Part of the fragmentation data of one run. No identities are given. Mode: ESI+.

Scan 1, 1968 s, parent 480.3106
# m/z (Th)	abundance
339.290	1.00
480.307	0.93
104.107	0.88
184.076	0.62
308.295	0.47
392.034	0.45
462.297	0.45
341.292	0.42
410.171	0.42
170.011	0.40
167.142	0.38
363.328	0.38
154.936	0.37
339.103	0.37
166.062	0.36
216.070	0.35
378.148	0.35
124.996	0.34

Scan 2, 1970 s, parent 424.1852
# m/z (Th)	abundance
419.180	1.00
399.159	0.90
422.368	0.79
383.157	0.78
249.125	0.69
359.800	0.69
388.024	0.69
321.202	0.67
155.009	0.64
289.874	0.64
380.149	0.64
257.258	0.62
405.186	0.62
401.651	0.60
415.828	0.59
419.063	0.59
222.903	0.57
271.316	0.56

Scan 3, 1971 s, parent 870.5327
# m/z (Th)	abundance
544.331	1.00
486.271	0.51
485.267	0.46
458.295	0.37
470.295	0.36
678.749	0.35
854.484	0.33
544.389	0.33
806.231	0.30
449.203	0.28
143.112	0.27
543.359	0.27
845.716	0.27
868.518	0.25
476.353	0.25
359.012	0.24
578.716	0.24
215.138	0.23

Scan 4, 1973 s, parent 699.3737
# m/z (Th)	abundance
439.342	1.00
440.338	0.65
441.353	0.35
535.846	0.27
523.369	0.25
670.906	0.24
441.242	0.24
99.044	0.24
373.162	0.23
219.136	0.23
193.195	0.22
699.366	0.22
178.109	0.21
596.739	0.21
602.247	0.21
681.436	0.20
243.152	0.20
563.354	0.20

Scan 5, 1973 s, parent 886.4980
# m/z (Th)	abundance
104.107	1.00
627.532	0.92
886.503	0.79
341.307	0.74
628.533	0.59
278.701	0.48
503.433	0.44
531.192	0.44
157.100	0.40
213.165	0.40
417.379	0.40
765.878	0.40
882.140	0.40
322.276	0.39
353.082	0.38
803.984	0.38
571.380	0.36
864.518	0.36

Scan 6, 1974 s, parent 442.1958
# m/z (Th)	abundance
419.308	1.00
261.918	0.86
442.191	0.85
280.793	0.80
433.170	0.74
112.994	0.73
280.713	0.70
341.349	0.69
359.181	0.68
222.025	0.65
271.165	0.64
348.192	0.64
424.196	0.63
274.958	0.62
198.977	0.61
408.810	0.61
424.145	0.61
261.030	0.60

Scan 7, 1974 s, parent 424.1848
# m/z (Th)	abundance
419.186	1.00
365.144	0.98
133.054	0.95
313.203	0.62
403.139	0.55
387.167	0.54
358.154	0.52
401.212	0.52
321.880	0.49
210.972	0.47
193.118	0.46
145.995	0.45
174.990	0.45
200.923	0.45
338.298	0.45
136.929	0.44
247.076	0.44
421.163	0.43

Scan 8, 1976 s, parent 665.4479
# m/z (Th)	abundance
665.449	1.00
540.261	0.50
209.119	0.45
448.841	0.45
488.822	0.45
652.264	0.45
585.169	0.41
178.109	0.40
109.105	0.35
394.235	0.35
477.178	0.34
650.965	0.34
581.695	0.33
370.326	0.33
621.319	0.33
307.098	0.32
645.334	0.32
477.508	0.31

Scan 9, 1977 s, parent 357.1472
# m/z (Th)	abundance
357.144	1.00
202.126	0.40
273.068	0.40
176.943	0.39
319.376	0.38
329.222	0.38
226.163	0.36
241.082	0.33
313.284	0.32
119.071	0.31
197.090	0.31
336.742	0.31
320.062	0.30
277.881	0.29
99.060	0.28
266.950	0.28
212.924	0.27
216.877	0.27

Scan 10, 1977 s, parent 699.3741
# m/z (Th)	abundance
439.342	1.00
440.349	0.62
371.159	0.35
167.119	0.20
391.133	0.20
415.391	0.19
541.316	0.18
633.104	0.17
239.057	0.16
341.309	0.16
396.260	0.16
522.346	0.16
554.257	0.15
574.117	0.15
693.445	0.15
396.331	0.15
494.817	0.15
570.249	0.15

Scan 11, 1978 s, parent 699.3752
# m/z (Th)	abundance
439.342	1.00
440.346	0.46
371.162	0.38
372.163	0.33
679.314	0.24
267.311	0.21
643.653	0.19
514.033	0.18
318.020	0.16
536.095	0.16
184.069	0.15
409.228	0.15
555.508	0.14
697.359	0.14
255.144	0.14
441.325	0.14
591.803	0.14
669.073	0.14

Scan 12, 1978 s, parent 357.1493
# m/z (Th)	abundance
357.150	1.00
296.786	0.45
354.317	0.42
312.883	0.33
332.297	0.31
235.959	0.29
342.066	0.29
309.095	0.28
332.003	0.28
298.172	0.27
355.377	0.25
216.099	0.24
240.912	0.24
298.227	0.24
260.918	0.23
313.214	0.23
331.300	0.23
327.877	0.23

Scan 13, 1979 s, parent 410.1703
# m/z (Th)	abundance
371.162	1.00
372.173	0.51
210.970	0.35
117.072	0.33
283.288	0.31
319.099	0.31
338.024	0.29
354.126	0.29
104.106	0.28
187.145	0.28
249.945	0.28
408.182	0.28
385.162	0.26
387.253	0.26
267.265	0.25
328.010	0.25
339.309	0.25
109.101	0.24

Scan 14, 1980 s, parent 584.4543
# m/z (Th)	abundance
584.453	1.00
469.153	0.41
532.936	0.40
155.072	0.35
123.122	0.33
169.079	0.33
520.870	0.30
259.089	0.28
398.834	0.28
341.304	0.28
343.097	0.25
372.158	0.25
207.110	0.24
313.267	0.23
484.142	0.23
491.368	0.23
369.871	0.22
143.872	0.22

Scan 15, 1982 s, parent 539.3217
# m/z (Th)	abundance
539.321	1.00
376.151	0.26
508.018	0.25
518.982	0.25
537.274	0.25
489.504	0.23
498.998	0.23
480.486	0.23
498.498	0.22
498.442	0.21
315.842	0.21
419.295	0.21
455.540	0.21
242.923	0.21
419.173	0.21
159.013	0.20
276.090	0.20
509.776	0.20

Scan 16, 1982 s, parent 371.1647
# m/z (Th)	abundance
371.163	1.00
161.136	0.14
303.151	0.13
320.977	0.12
145.000	0.12
347.072	0.11
109.103	0.11
185.131	0.11
245.035	0.11
313.003	0.11
335.010	0.11
369.660	0.11
359.275	0.11
309.886	0.10
173.931	0.10
117.969	0.09
346.857	0.09
167.976	0.09

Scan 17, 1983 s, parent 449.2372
# m/z (Th)	abundance
419.175	1.00
437.188	0.54
426.218	0.42
401.160	0.31
383.159	0.31
427.322	0.29
424.186	0.29
416.008	0.24
426.323	0.21
246.879	0.20
438.193	0.20
447.400	0.20
403.143	0.20
443.196	0.20
391.198	0.19
391.853	0.19
136.938	0.18
361.276	0.18

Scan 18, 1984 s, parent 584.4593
# m/z (Th)	abundance
169.087	1.00
413.306	0.83
538.732	0.80
454.807	0.75
535.046	0.75
58.040	0.74
427.180	0.72
536.215	0.71
561.209	0.70
562.468	0.68
510.837	0.67
571.138	0.67
125.094	0.65
155.109	0.65
415.184	0.65
553.227	0.65
483.980	0.62
197.085	0.61

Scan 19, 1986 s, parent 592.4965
# m/z (Th)	abundance
219.172	1.00
592.495	0.91
571.057	0.57
426.988	0.55
220.174	0.47
102.092	0.42
118.982	0.42
426.840	0.42
415.209	0.41
484.300	0.39
376.707	0.39
590.281	0.39
502.737	0.38
237.225	0.36
267.311	0.36
136.925	0.35
551.414	0.35
408.500	0.33

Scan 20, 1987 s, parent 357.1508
# m/z (Th)	abundance
175.146	1.00
337.268	0.96
97.063	0.93
210.133	0.93
263.231	0.91
310.366	0.89
320.881	0.87
300.708	0.85
331.310	0.84
354.395	0.84
187.080	0.78
313.982	0.76
314.310	0.76
338.855	0.75
338.028	0.71
315.192	0.64
229.080	0.60
111.052	0.58

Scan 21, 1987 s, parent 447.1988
# m/z (Th)	abundance
419.181	1.00
437.196	0.83
401.184	0.60
443.193	0.58
383.146	0.42
444.218	0.40
309.043	0.38
422.867	0.38
421.690	0.38
426.310	0.36
442.186	0.36
330.747	0.35
150.066	0.35
409.333	0.35
413.181	0.35
184.042	0.34
420.178	0.34
420.510	0.34

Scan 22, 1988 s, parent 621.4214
# m/z (Th)	abundance
621.416	1.00
317.045	0.51
619.320	0.50
225.160	0.43
590.411	0.43
233.172	0.41
473.938	0.41
406.232	0.39
232.179	0.38
591.572	0.37
153.134	0.36
341.309	0.36
489.307	0.36
438.515	0.35
467.771	0.35
481.245	0.35
552.096	0.35
559.764	0.35

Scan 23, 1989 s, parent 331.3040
# m/z (Th)	abundance
319.163	1.00
308.899	0.60
240.268	0.59
309.784	0.58
232.941	0.56
328.061	0.54
55.929	0.53
310.149	0.53
325.131	0.51
288.886	0.47
313.193	0.47
234.068	0.46
278.229	0.46
198.907	0.44
216.134	0.44
313.123	0.43
115.083	0.42
329.211	0.42

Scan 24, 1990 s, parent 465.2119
# m/z (Th)	abundance
419.177	1.00
383.162	0.97
442.190	0.58
424.182	0.56
443.195	0.34
401.166	0.33
420.175	0.32
437.188	0.32
387.664	0.26
460.202	0.26
351.925	0.24
369.867	0.23
361.878	0.23
404.006	0.23
297.122	0.22
393.245	0.21
424.046	0.21
149.095	0.20

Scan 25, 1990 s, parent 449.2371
# m/z (Th)	abundance
419.176	1.00
426.210	0.66
436.334	0.60
365.144	0.55
437.189	0.46
383.163	0.45
385.146	0.40
442.204	0.39
405.162	0.38
431.136	0.37
401.173	0.34
415.012	0.34
361.182	0.34
424.013	0.34
426.339	0.33
420.182	0.33
274.101	0.31
369.144	0.31

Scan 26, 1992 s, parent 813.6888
# m/z (Th)	abundance
813.680	1.00
184.073	0.94
743.076	0.46
791.285	0.44
693.802	0.43
417.242	0.42
627.273	0.42
551.395	0.41
555.377	0.41
794.673	0.38
193.051	0.36
458.994	0.36
354.062	0.35
426.330	0.35
465.284	0.35
138.049	0.34
582.089	0.33
602.731	0.33

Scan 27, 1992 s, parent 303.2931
# m/z (Th)	abundance
285.277	1.00
260.908	0.93
129.076	0.87
143.969	0.85
258.127	0.79
165.163	0.76
301.212	0.76
256.888	0.75
250.943	0.72
232.919	0.70
277.070	0.67
207.133	0.63
247.912	0.61
158.900	0.60
289.884	0.58
301.295	0.58
139.011	0.55
286.141	0.55

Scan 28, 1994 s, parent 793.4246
# m/z (Th)	abundance
439.342	1.00
184.076	0.94
395.320	0.89
204.090	0.86
181.126	0.84
766.352	0.84
355.722	0.80
199.084	0.73
205.144	0.73
228.019	0.73
790.390	0.72
566.305	0.69
553.139	0.66
696.346	0.66
789.602	0.66
105.911	0.64
746.697	0.64
748.742	0.64

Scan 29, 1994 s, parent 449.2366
# m/z (Th)	abundance
383.157	1.00
419.184	1.00
401.167	0.81
437.182	0.80
402.174	0.54
387.150	0.51
389.240	0.51
427.312	0.44
427.995	0.43
203.151	0.40
425.517	0.40
385.033	0.40
426.312	0.40
420.180	0.37
447.351	0.37
179.975	0.36
401.839	0.36
410.670	0.36

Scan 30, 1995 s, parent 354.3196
# m/z (Th)	abundance
331.300	1.00
313.288	0.62
354.321	0.62
101.045	0.56
200.943	0.56
351.045	0.52
306.172	0.50
142.059	0.49
229.089	0.48
337.293	0.47
90.954	0.42
282.890	0.42
274.915	0.40
155.013	0.39
230.929	0.39
334.912	0.39
352.141	0.39
313.200	0.38

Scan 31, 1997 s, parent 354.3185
# m/z (Th)	abundance
313.290	1.00
210.972	0.59
331.307	0.57
335.105	0.51
205.126	0.49
212.924	0.44
320.878	0.44
177.046	0.43
111.065	0.39
311.155	0.39
332.228	0.39
349.306	0.39
304.913	0.38
220.936	0.37
324.196	0.37
336.169	0.37
338.858	0.37
290.735	0.37

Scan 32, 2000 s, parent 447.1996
# m/z (Th)	abundance
383.155	1.00
419.178	0.90
365.143	0.61
402.171	0.53
442.190	0.46
420.178	0.41
427.830	0.40
391.039	0.38
427.328	0.38
443.330	0.36
232.004	0.36
287.991	0.36
410.180	0.36
426.812	0.35
419.426	0.33
435.799	0.33
437.189	0.33
170.946	0.33

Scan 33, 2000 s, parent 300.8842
# m/z (Th)	abundance
205.220	1.00
271.103	1.00
185.126	0.89
131.084	0.86
289.113	0.85
163.150	0.80
161.134	0.79
203.140	0.79
212.153	0.77
276.256	0.74
299.258	0.73
239.230	0.71
266.177	0.68
147.086	0.67
160.920	0.64
261.110	0.64
277.928	0.64
230.923	0.62

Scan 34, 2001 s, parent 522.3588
# m/z (Th)	abundance
522.353	1.00
498.501	0.59
397.758	0.43
519.028	0.42
104.070	0.38
173.017	0.35
420.343	0.34
247.223	0.33
421.163	0.33
280.254	0.33
513.246	0.33
369.259	0.31
438.781	0.31
227.062	0.31
423.996	0.31
227.023	0.30
121.100	0.29
379.135	0.29

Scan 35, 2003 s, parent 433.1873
# m/z (Th)	abundance
387.154	1.00
351.133	0.54
369.141	0.50
413.795	0.39
194.999	0.37
424.504	0.37
292.902	0.35
286.047	0.34
393.031	0.34
172.996	0.34
276.937	0.34
409.264	0.33
367.152	0.32
353.317	0.30
388.156	0.30
386.885	0.29
424.193	0.29
162.944	0.28

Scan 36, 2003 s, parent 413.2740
# m/z (Th)	abundance
371.163	1.00
372.166	0.31
346.683	0.25
136.934	0.21
346.390	0.21
373.175	0.21
380.847	0.20
382.671	0.19
411.314	0.18
371.207	0.18
389.251	0.18
323.097	0.17
246.957	0.17
367.999	0.17
187.896	0.17
397.250	0.17
372.883	0.16
387.155	0.16

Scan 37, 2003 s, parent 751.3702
# m/z (Th)	abundance
341.304	1.00
283.016	0.63
493.348	0.52
549.384	0.50
342.205	0.49
191.127	0.45
540.506	0.40
494.343	0.39
135.006	0.38
639.596	0.38
312.183	0.37
320.867	0.37
735.434	0.37
747.924	0.37
312.387	0.36
466.365	0.34
478.369	0.34
668.152	0.34

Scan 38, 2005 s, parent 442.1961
# m/z (Th)	abundance
419.177	1.00
420.190	0.48
109.026	0.39
405.698	0.39
403.658	0.37
275.126	0.37
410.697	0.37
424.680	0.37
311.018	0.36
190.970	0.35
390.025	0.35
401.312	0.35
413.803	0.34
437.918	0.34
162.947	0.32
372.165	0.32
383.167	0.32
243.127	0.32

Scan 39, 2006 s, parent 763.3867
# m/z (Th)	abundance
283.016	1.00
356.209	0.52
368.728	0.51
387.088	0.50
255.179	0.48
109.030	0.46
419.882	0.46
185.077	0.45
295.198	0.44
341.304	0.42
380.259	0.42
761.327	0.42
138.093	0.41
275.162	0.40
126.061	0.39
208.133	0.39
286.996	0.39
663.528	0.36

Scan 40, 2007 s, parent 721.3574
# m/z (Th)	abundance
721.355	1.00
283.022	0.90
461.332	0.34
719.328	0.22
289.193	0.20
680.688	0.19
137.059	0.18
247.170	0.18
203.051	0.18
281.974	0.17
462.335	0.17
285.132	0.17
470.098	0.17
191.132	0.16
613.594	0.16
120.971	0.15
226.166	0.15
611.398	0.14

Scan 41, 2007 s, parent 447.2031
# m/z (Th)	abundance
419.177	1.00
438.203	0.69
365.144	0.63
442.193	0.53
437.198	0.51
425.183	0.49
401.166	0.49
366.154	0.47
437.107	0.46
401.268	0.45
223.985	0.38
444.192	0.37
164.989	0.35
414.998	0.35
419.095	0.35
406.174	0.35
367.892	0.34
384.162	0.34

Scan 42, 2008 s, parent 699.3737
# m/z (Th)	abundance
439.340	1.00
440.347	0.43
371.159	0.41
441.349	0.24
439.955	0.17
335.185	0.15
317.195	0.15
639.099	0.15
157.125	0.15
528.770	0.15
534.806	0.15
607.113	0.15
167.032	0.15
238.145	0.15
662.432	0.15
697.321	0.14
95.083	0.14
275.100	0.13

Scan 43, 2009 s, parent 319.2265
# m/z (Th)	abundance
319.223	1.00
300.160	0.32
284.695	0.31
226.083	0.29
295.776	0.28
301.214	0.27
121.107	0.27
284.767	0.24
108.079	0.23
208.942	0.23
306.109	0.23
266.765	0.23
317.229	0.23
134.937	0.22
134.976	0.22
229.075	0.22
250.933	0.22
220.005	0.21

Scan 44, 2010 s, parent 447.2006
# m/z (Th)	abundance
419.181	1.00
401.161	0.83
437.187	0.45
383.156	0.40
365.145	0.30
410.169	0.29
341.307	0.25
427.349	0.23
200.985	0.23
317.006	0.22
111.103	0.22
380.158	0.20
426.823	0.20
365.171	0.20
426.209	0.19
421.665	0.18
317.055	0.18
402.784	0.18

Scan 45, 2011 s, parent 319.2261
# m/z (Th)	abundance
319.226	1.00
106.978	0.24
257.194	0.24
285.193	0.22
193.051	0.21
168.862	0.20
286.164	0.20
216.890	0.20
212.921	0.19
247.082	0.19
284.199	0.19
302.206	0.19
119.084	0.19
234.056	0.19
208.926	0.18
285.687	0.18
301.222	0.17
276.166	0.17

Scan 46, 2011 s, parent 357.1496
# m/z (Th)	abundance
357.149	1.00
338.866	0.52
241.997	0.42
256.171	0.39
339.659	0.39
184.091	0.38
331.337	0.37
245.226	0.36
250.263	0.36
246.189	0.34
354.680	0.34
228.984	0.33
313.288	0.33
289.109	0.33
354.357	0.31
355.246	0.31
355.380	0.30
130.969	0.29

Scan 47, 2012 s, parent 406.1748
# m/z (Th)	abundance
184.072	1.00
360.868	0.84
264.050	0.82
217.027	0.79
316.992	0.70
164.908	0.67
357.908	0.67
369.144	0.64
232.934	0.61
136.931	0.59
383.660	0.58
388.036	0.58
160.123	0.57
264.275	0.57
109.024	0.54
192.963	0.54
395.061	0.54
363.169	0.53

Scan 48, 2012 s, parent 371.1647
# m/z (Th)	abundance
371.162	1.00
369.155	0.15
95.088	0.15
243.013	0.15
341.227	0.14
191.936	0.13
311.291	0.12
293.212	0.12
158.930	0.11
302.874	0.11
350.873	0.11
247.095	0.11
338.225	0.11
268.978	0.10
311.137	0.10
313.059	0.10
159.113	0.10
346.026	0.10

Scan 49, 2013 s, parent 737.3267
# m/z (Th)	abundance
737.326	1.00
727.419	0.40
519.309	0.37
341.302	0.36
481.355	0.33
533.078	0.32
379.002	0.31
109.103	0.30
137.060	0.30
173.009	0.30
615.724	0.30
397.024	0.29
245.154	0.29
430.120	0.29
639.279	0.29
716.943	0.29
564.322	0.28
568.246	0.28

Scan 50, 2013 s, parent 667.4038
# m/z (Th)	abundance
371.161	1.00
470.307	0.17
238.148	0.14
373.165	0.14
333.200	0.14
389.185	0.14
277.195	0.13
154.941	0.13
372.169	0.13
299.220	0.13
324.077	0.12
667.403	0.12
571.984	0.12
312.879	0.11
187.136	0.11
647.068	0.11
321.173	0.10
531.155	0.10

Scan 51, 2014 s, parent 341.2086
# m/z (Th)	abundance
161.096	1.00
251.043	0.93
314.211	0.91
242.924	0.85
292.936	0.83
272.884	0.74
256.885	0.70
145.141	0.65
241.029	0.59
329.070	0.56
320.984	0.54
323.222	0.54
317.176	0.52
323.194	0.50
339.199	0.50
273.226	0.46
317.232	0.39

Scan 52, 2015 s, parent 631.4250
# m/z (Th)	abundance
595.401	1.00
173.096	0.56
342.695	0.53
317.182	0.50
472.181	0.47
319.187	0.46
622.331	0.45
308.302	0.44
554.758	0.43
334.908	0.42
361.651	0.42
529.227	0.41
247.095	0.40
324.651	0.40
613.052	0.40
371.172	0.39
522.773	0.39
614.762	0.38

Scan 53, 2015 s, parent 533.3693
# m/z (Th)	abundance
533.364	1.00
531.307	0.50
298.993	0.34
505.747	0.32
512.177	0.30
357.141	0.27
378.175	0.27
530.362	0.25
489.724	0.24
234.893	0.23
267.080	0.23
276.871	0.22
397.028	0.22
481.157	0.22
263.277	0.21
368.999	0.21
531.363	0.21
357.901	0.20

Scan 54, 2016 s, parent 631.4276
# m/z (Th)	abundance
317.174	1.00
353.202	0.79
335.192	0.59
631.423	0.42
609.242	0.34
425.993	0.31
336.198	0.31
611.345	0.31
179.071	0.29
258.165	0.29
595.393	0.28
506.530	0.27
524.452	0.27
629.361	0.27
163.870	0.26
177.941	0.26
317.214	0.26
367.255	0.26

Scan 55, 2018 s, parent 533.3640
# m/z (Th)	abundance
533.366	1.00
531.359	0.42
129.090	0.28
279.222	0.28
366.135	0.28
508.233	0.27
417.331	0.26
513.866	0.25
443.158	0.25
531.825	0.25
519.019	0.24
490.006	0.23
234.053	0.21
308.012	0.21
398.933	0.21
475.017	0.20
305.253	0.20
337.273	0.19

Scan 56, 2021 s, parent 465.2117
# m/z (Th)	abundance
419.177	1.00
437.181	0.77
383.155	0.71
442.188	0.71
420.178	0.56
401.161	0.39
459.109	0.37
341.051	0.36
419.247	0.32
200.151	0.31
365.143	0.31
109.097	0.30
315.040	0.29
338.884	0.29
444.183	0.29
445.250	0.29
91.873	0.29
341.264	0.29

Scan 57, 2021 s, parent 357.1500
# m/z (Th)	abundance
357.148	1.00
245.227	0.75
338.873	0.35
332.151	0.35
337.274	0.35
339.859	0.35
111.117	0.34
262.887	0.31
341.239	0.30
355.307	0.30
119.084	0.28
323.173	0.27
354.313	0.27
261.104	0.26
147.122	0.26
265.246	0.26
318.925	0.26
151.154	0.25

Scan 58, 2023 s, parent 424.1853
# m/z (Th)	abundance
383.155	1.00
300.008	0.82
319.198	0.67
412.190	0.67
308.913	0.62
357.148	0.62
335.189	0.57
404.194	0.56
168.062	0.55
202.120	0.55
127.037	0.54
277.129	0.53
317.182	0.53
327.297	0.53
366.135	0.53
180.962	0.52
129.069	0.51
240.931	0.51

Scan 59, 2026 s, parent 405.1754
# m/z (Th)	abundance
184.071	1.00
152.071	0.65
123.960	0.42
356.153	0.42
264.268	0.41
368.357	0.41
383.181	0.37
403.275	0.37
164.795	0.36
235.098	0.36
338.240	0.35
353.086	0.35
136.929	0.35
300.894	0.34
240.243	0.33
336.242	0.33
365.150	0.33
314.835	0.32

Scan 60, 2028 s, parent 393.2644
# m/z (Th)	abundance
393.260	1.00
367.206	0.33
377.673	0.31
290.901	0.27
356.878	0.26
368.293	0.26
136.934	0.25
317.119	0.24
341.301	0.23
359.857	0.23
359.310	0.23
386.881	0.21
251.264	0.21
278.150	0.21
363.272	0.21
172.957	0.20
247.004	0.20
323.226	0.20

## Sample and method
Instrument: maXis
Study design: Mass spectrometry of mouse samples from a maternal immune stimulation model of autism. Samples cover feces, intestine, cecum, brain and serum, plus plant feed and control runs.
Sample: dose: 2 mg per 100 uL; material: plant feed; run type: medium control
Project: Autism MIA mouse model 20140808
Tags: proteomics
